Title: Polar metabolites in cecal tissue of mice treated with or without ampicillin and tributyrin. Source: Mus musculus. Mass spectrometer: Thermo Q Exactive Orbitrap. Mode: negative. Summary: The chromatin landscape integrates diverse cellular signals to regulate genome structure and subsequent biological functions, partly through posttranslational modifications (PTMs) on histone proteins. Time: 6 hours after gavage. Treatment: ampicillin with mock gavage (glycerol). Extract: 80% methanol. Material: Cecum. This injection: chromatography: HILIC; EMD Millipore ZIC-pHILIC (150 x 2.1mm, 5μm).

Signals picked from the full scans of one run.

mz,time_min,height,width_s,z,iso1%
745.503,2.16,1.0e7,9,-,-
641.573,2.16,5.9e6,12,1,47
771.517,2.16,4.5e6,12,-,-
715.610,2.16,2.4e6,10,1,43
769.503,2.16,2.3e6,9,-,-
761.533,2.16,2.1e6,10,1,48
639.557,2.16,1.8e6,10,1,50
797.534,2.16,1.2e6,9,1,76
719.488,2.16,1.1e6,10,-,-
601.411,2.16,1.0e6,9,1,43
847.591,2.16,9.6e5,32,1,47
658.515,2.16,8.2e5,12,1,56
477.343,2.16,7.9e5,14,-,-
733.503,2.16,7.9e5,10,-,-
447.333,2.16,7.3e5,14,1,31
743.479,2.16,6.5e5,9,-,-
633.510,2.16,5.5e5,10,1,43
685.540,2.16,5.3e5,9,1,51
556.269,2.16,4.4e5,10,-,-
671.144,2.16,4.2e5,9,-,-
657.509,2.16,4.2e5,9,-,-
461.268,2.16,4.2e5,7,1,22
759.519,2.16,3.8e5,9,-,-
283.264,2.18,7.1e7,12,1,19
403.306,2.18,3.3e7,14,1,24
281.248,2.18,1.2e7,12,1,20
303.233,2.18,9.7e6,12,1,20
374.245,2.18,2.5e6,12,-,-
420.250,2.18,2.1e6,14,1,23
301.217,2.18,1.9e6,12,1,23
116.929,2.18,1.8e6,9,-,-
305.248,2.18,1.4e6,12,1,21
329.270,2.18,1.1e6,14,1,23
393.278,2.18,1.1e6,9,1,32
365.246,2.18,1.0e6,9,-,-
223.028,2.18,9.3e5,16,-,-
271.228,2.18,7.8e5,10,1,16
307.264,2.18,6.1e5,12,1,25
236.096,2.18,5.9e5,9,-,-
354.247,2.18,5.5e5,7,-,-
299.259,2.18,5.0e5,19,1,19
773.533,2.18,1.6e7,10,-,-
613.541,2.18,1.1e7,12,1,44
695.564,2.18,8.1e6,9,1,39
459.202,2.18,6.7e6,12,1,30
605.406,2.18,6.3e6,9,1,44
667.533,2.18,5.5e6,10,1,42
687.578,2.18,4.5e6,12,1,42
723.595,2.18,3.9e6,10,1,46
659.547,2.18,3.2e6,10,1,47
694.567,2.18,1.9e6,9,-,-
449.312,2.18,1.6e6,14,-,-
609.510,2.18,1.4e6,12,1,50
671.466,2.18,1.2e6,23,1,39
870.587,2.18,1.0e6,19,1,50
868.570,2.18,8.9e5,18,1,50
637.542,2.18,8.8e5,12,1,53
801.562,2.18,6.7e5,7,-,-
492.310,2.18,6.4e5,9,-,-
542.289,2.18,5.6e5,9,-,-
616.399,2.18,4.9e5,12,1,44
520.340,2.18,4.7e5,7,-,-
673.478,2.18,4.7e5,16,-,-
656.500,2.18,4.6e5,9,-,-
627.153,2.18,4.6e5,10,-,-
538.351,2.18,4.2e5,10,-,-
588.368,2.18,4.2e5,9,-,-
255.233,2.21,1.1e8,14,1,17
375.275,2.21,5.6e7,16,1,22
279.233,2.21,1.2e7,12,1,20
239.060,2.21,3.0e6,12,-,-
61.988,2.21,1.5e6,10,-,-
297.243,2.21,1.2e6,18,1,25
301.238,2.21,9.4e5,14,1,18
277.217,2.21,8.0e5,12,1,22
347.244,2.21,7.7e5,16,1,24
128.010,2.21,7.6e5,14,-,-
269.248,2.21,7.3e5,12,1,25
112.052,2.21,5.5e5,18,-,-
419.302,2.21,5.1e5,10,1,27
390.286,2.21,4.6e5,16,1,29
417.286,2.21,4.6e5,14,-,-
240.059,2.21,4.5e5,12,-,-
748.526,2.21,6.8e7,12,1,41
746.513,2.21,4.4e7,12,-,-
750.544,2.21,3.2e7,10,1,44
772.528,2.21,2.0e7,10,-,-
774.543,2.21,1.8e7,10,1,56
790.539,2.21,8.3e6,12,1,47
788.523,2.21,6.9e6,12,1,51
770.512,2.21,4.3e6,10,-,-
528.273,2.21,3.7e6,10,1,34
506.288,2.21,3.4e6,10,1,24
611.526,2.21,2.3e6,12,1,45
744.499,2.21,1.8e6,10,-,-
842.555,2.21,1.8e6,23,-,-
846.586,2.21,1.7e6,28,-,-
794.569,2.21,1.3e6,12,1,41
666.536,2.21,1.3e6,10,-,-
734.511,2.21,1.3e6,10,1,45
552.274,2.21,1.2e6,9,1,29
504.273,2.21,1.1e6,10,1,36
760.528,2.21,1.0e6,12,-,-
760.492,2.21,8.6e5,12,1,46
770.567,2.21,7.4e5,10,1,50
866.555,2.21,6.7e5,19,1,71
631.490,2.21,6.6e5,10,-,-
526.258,2.21,6.0e5,10,1,38
697.479,2.21,5.8e5,32,-,-
508.304,2.21,4.6e5,10,-,-
780.554,2.21,4.1e5,12,-,-
814.537,2.21,4.1e5,10,-,-
253.217,2.24,2.5e6,12,1,21
241.217,2.24,6.6e5,14,1,23
170.021,2.24,5.2e5,10,-,-
722.513,2.24,5.4e7,10,1,45
766.539,2.24,2.1e7,12,1,49
720.498,2.24,1.7e7,10,1,45
764.523,2.24,1.6e7,10,1,48
762.508,2.24,1.3e7,12,1,45
742.539,2.24,9.8e6,14,1,47
585.510,2.24,9.5e6,12,1,38
738.508,2.24,9.3e6,12,1,44
740.524,2.24,9.2e6,12,1,50
726.544,2.24,8.5e6,10,1,46
698.513,2.24,6.6e6,12,1,38
700.529,2.24,6.3e6,12,1,43
714.508,2.24,4.3e6,16,1,41
854.591,2.24,3.9e6,18,1,55
736.492,2.24,2.6e6,12,1,40
852.576,2.24,2.3e6,19,1,52
850.561,2.24,2.2e6,19,1,43
447.134,2.24,2.0e6,16,1,27
736.526,2.24,1.9e6,14,1,45
844.571,2.24,1.6e6,25,-,-
786.508,2.24,1.3e6,10,1,61
630.486,2.24,9.8e5,12,-,-
672.497,2.24,8.9e5,12,1,38
694.482,2.24,8.9e5,12,-,-
712.492,2.24,8.6e5,14,1,39
708.498,2.24,8.1e5,10,1,41
696.498,2.24,8.0e5,11,-,-
510.320,2.24,5.8e5,10,-,-
718.481,2.24,5.5e5,12,-,-
450.315,2.24,5.5e5,10,-,-
732.496,2.24,4.8e5,12,-,-
810.565,2.24,4.4e5,19,-,-
756.554,2.24,4.4e5,25,-,-
669.437,2.24,4.1e5,9,1,52
449.150,2.24,4.1e5,9,-,-
828.576,2.27,5.5e6,21,1,50
716.524,2.27,1.8e6,14,1,47
557.478,2.27,5.0e5,9,1,41
712.528,2.27,5.0e5,9,1,22
583.495,2.27,4.8e5,10,-,-
812.580,2.27,4.0e5,19,1,62
227.202,2.30,2.7e6,16,1,13
269.212,2.30,4.6e5,12,1,21
826.560,2.30,6.6e6,21,1,53
830.592,2.30,6.2e6,23,1,52
786.566,2.30,4.0e5,16,-,-
269.139,2.33,4.3e5,11,1,16
824.545,2.33,1.5e6,21,1,48
843.559,2.33,9.8e5,19,-,-
845.575,2.33,6.8e5,27,-,-
788.580,2.33,6.5e5,23,1,47
833.609,2.33,6.4e5,14,-,-
106.041,2.36,1.3e7,7,1,5
83.025,2.36,2.8e6,41,1,3
145.052,2.36,1.3e6,11,-,-
110.036,2.36,1.2e6,9,-,-
132.057,2.36,8.4e5,7,-,-
82.041,2.36,8.0e5,38,-,-
92.026,2.36,7.6e5,7,-,-
91.030,2.36,7.5e5,11,-,-
293.176,2.36,6.6e5,12,1,18
121.052,2.36,6.4e5,11,-,-
133.052,2.36,6.2e5,7,-,-
120.057,2.36,6.0e5,7,-,-
118.041,2.36,6.0e5,7,-,-
65.014,2.36,5.8e5,13,-,-
130.041,2.36,5.5e5,7,-,-
157.052,2.36,5.1e5,7,-,-
131.036,2.36,4.9e5,7,-,-
171.068,2.36,4.4e5,7,-,-
72.994,2.36,4.3e5,12,-,-
134.036,2.36,4.1e5,11,-,-
147.068,2.36,4.1e5,7,-,-
186.079,2.36,4.1e5,11,-,-
65.998,2.36,4.0e5,41,-,-
802.560,2.36,1.8e7,23,1,48
804.575,2.36,1.2e7,23,1,47
776.544,2.36,3.0e6,16,1,40
800.544,2.36,1.9e6,20,1,46
555.273,2.36,1.8e6,14,1,30
295.228,2.39,1.4e6,14,1,17
818.555,2.39,4.9e6,29,1,48
820.570,2.39,2.9e6,30,1,44
509.288,2.39,6.0e5,14,1,35
816.541,2.39,5.6e5,27,1,43
